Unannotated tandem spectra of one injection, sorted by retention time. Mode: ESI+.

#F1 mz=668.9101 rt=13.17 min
158.963 26
226.952 100
227.954 23
362.926 34
398.895 16
430.914 57
431.923 18
466.880 11
498.898 15
566.891 30

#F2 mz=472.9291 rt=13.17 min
123.038 16
158.963 22
174.954 37
200.951 100
235.129 14
254.906 18
282.058 19
306.916 16
338.903 16
358.825 16

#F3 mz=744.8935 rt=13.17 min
200.954 30
226.950 84
242.922 27
336.931 61
362.929 19
404.915 65
472.903 100
498.902 20
540.892 55
608.891 30

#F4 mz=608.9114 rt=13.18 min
158.960 15
174.955 6
200.952 100
201.953 7
226.952 24
294.938 7
336.925 18
360.882 8
378.918 10
582.866 7

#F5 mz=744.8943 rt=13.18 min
158.962 21
200.952 33
226.951 97
308.887 20
336.929 100
378.913 18
404.913 67
430.926 15
446.903 16
472.902 30

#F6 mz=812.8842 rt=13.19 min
158.964 28
200.951 29
226.952 100
268.940 27
336.928 66
362.926 32
404.921 47
472.903 40
498.888 22
608.857 23

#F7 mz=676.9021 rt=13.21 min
200.953 100
226.952 37
268.938 36
288.924 13
292.916 14
336.871 13
336.927 30
352.922 11
362.937 16
404.928 26

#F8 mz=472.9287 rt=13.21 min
139.081 24
158.962 44
200.071 24
200.950 100
226.957 32
248.944 25
266.914 42
267.207 25
292.908 60
336.880 24

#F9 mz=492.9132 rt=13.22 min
90.979 9
158.965 13
220.935 100
226.949 14
266.901 9
273.806 11
288.924 56
318.805 9
354.888 10
491.320 10

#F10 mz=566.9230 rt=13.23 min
158.963 66
220.935 21
226.952 100
227.952 15
307.189 15
346.917 18
363.885 17
427.915 15
447.778 17
462.814 16

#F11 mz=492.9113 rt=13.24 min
138.061 19
158.964 26
200.953 17
214.923 17
220.936 100
221.942 18
288.923 75
289.921 21
348.874 16
379.803 17

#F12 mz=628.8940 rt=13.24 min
153.051 15
226.952 32
262.926 12
287.912 15
288.923 100
340.886 14
356.129 14
358.893 15
428.825 13
488.807 12

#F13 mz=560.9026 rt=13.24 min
220.933 31
221.937 19
226.950 14
242.933 14
288.924 100
292.925 17
293.136 14
311.101 16
312.912 16
427.224 17

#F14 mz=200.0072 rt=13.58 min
120.954 34
122.950 44
140.959 100
142.956 39
158.969 67
168.966 27
175.969 29
176.982 81
192.989 22
194.989 23

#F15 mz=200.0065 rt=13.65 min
101.946 20
114.957 19
120.954 25
122.948 45
138.947 39
140.959 57
156.961 20
158.969 43
166.966 19
176.981 100

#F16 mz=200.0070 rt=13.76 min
115.958 28
120.952 25
122.948 39
138.950 34
140.960 100
157.961 23
158.970 89
168.967 28
174.975 54
176.981 67

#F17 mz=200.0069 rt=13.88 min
120.953 19
122.945 31
123.950 19
134.939 21
136.950 34
138.961 34
140.959 100
158.968 68
174.974 35
176.978 52

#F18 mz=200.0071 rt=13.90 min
101.947 43
115.094 21
120.953 29
122.947 54
138.959 26
140.959 63
156.962 61
158.967 100
173.971 21
176.979 80

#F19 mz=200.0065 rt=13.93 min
122.946 39
134.937 27
138.954 27
140.958 100
156.963 34
158.969 37
159.966 26
168.970 26
174.974 39
176.980 85

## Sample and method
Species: Acropora yongei
Mass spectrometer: maXis
Study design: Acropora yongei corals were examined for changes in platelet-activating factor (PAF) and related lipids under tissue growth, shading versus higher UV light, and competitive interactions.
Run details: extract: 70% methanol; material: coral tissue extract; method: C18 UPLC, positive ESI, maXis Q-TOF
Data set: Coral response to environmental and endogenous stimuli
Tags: coral, bleaching, growth, ontogeny
